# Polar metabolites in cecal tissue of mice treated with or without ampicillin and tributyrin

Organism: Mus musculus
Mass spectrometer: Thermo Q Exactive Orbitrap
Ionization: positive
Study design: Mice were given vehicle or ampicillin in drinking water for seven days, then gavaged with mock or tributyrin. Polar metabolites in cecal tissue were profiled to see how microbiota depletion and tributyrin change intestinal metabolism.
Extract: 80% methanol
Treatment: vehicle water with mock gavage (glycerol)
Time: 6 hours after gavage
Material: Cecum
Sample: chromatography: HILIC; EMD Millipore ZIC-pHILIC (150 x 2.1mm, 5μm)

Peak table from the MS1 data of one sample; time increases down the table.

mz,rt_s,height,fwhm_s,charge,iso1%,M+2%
116.143,1606,5.8e4,426,-,-,-
141.091,1606,4.9e4,390,-,-,-
72.983,1612,7.9e4,10,-,-,-
180.159,1612,5.3e4,183,-,-,-
163.133,1614,4.3e5,333,-,-,-
290.269,1614,8.1e4,16,-,-,-
332.162,1614,6.9e4,18,-,-,-
296.258,1614,5.5e4,18,-,-,-
279.159,1614,5.1e4,22,-,-,-
173.117,1616,6.6e4,355,-,-,-
220.133,1616,5.8e4,20,-,-,-
295.238,1616,5.2e4,16,-,-,-
149.023,1616,4.6e4,32,-,-,-
278.211,1618,2.5e5,14,1,16,-
222.149,1618,9.3e4,16,-,-,-
109.101,1618,8.9e4,285,-,-,-
200.164,1618,8.6e4,24,-,-,-
107.070,1618,7.0e4,335,-,-,-
214.180,1618,6.5e4,20,-,-,-
72.983,1618,6.5e4,12,-,-,-
166.086,1618,6.0e4,487,-,-,-
172.133,1620,7.5e5,124,1,9,-
228.196,1620,3.1e5,20,1,13,-
282.279,1620,2.3e5,14,1,19,-
280.264,1620,2.3e5,14,1,18,-
155.107,1620,1.4e5,390,-,-,-
226.180,1620,9.4e4,467,-,-,-
208.170,1620,8.9e4,16,-,-,-
186.149,1620,5.6e4,217,-,-,-
310.310,1620,5.1e4,14,-,-,-
250.180,1620,4.8e4,18,-,-,-
212.164,1620,4.6e4,56,-,-,-
338.342,1622,7.4e5,16,1,24,-
256.264,1622,8.3e4,16,-,-,-
235.181,1622,8.2e4,14,-,-,-
242.248,1622,7.8e4,14,-,-,-
186.185,1622,6.0e4,16,-,-,-
168.138,1622,5.1e4,24,-,-,-
263.212,1622,4.9e4,16,-,-,-
229.170,1624,7.2e4,16,-,-,-
190.134,1626,5.1e4,18,-,-,-
228.232,1626,4.7e4,76,-,-,-
663.454,1626,3.2e5,18,1,45,11
680.480,1626,2.0e5,18,1,48,11
193.134,1628,6.6e4,34,-,-,-
701.410,1628,5.5e4,20,1,44,16
202.180,1630,3.2e5,722,-,-,-
274.274,1630,1.1e5,26,1,19,-
537.535,1638,2.8e5,30,1,40,7
246.243,1640,4.8e4,28,-,-,-
184.920,1642,5.8e4,88,-,-,-
160.901,1648,1.2e5,149,-,-,-
565.567,1650,2.7e5,44,1,39,9
72.982,1662,5.5e4,62,-,-,-
593.598,1668,5.9e4,77,-,-,-
72.983,1709,4.9e4,14,-,-,-
140.082,1715,1.2e5,14,-,-,-
72.983,1719,5.3e4,12,-,-,-
72.983,1731,5.4e4,30,-,-,-
100.076,1743,6.2e5,34,-,-,-
72.983,1757,5.2e4,12,-,-,-
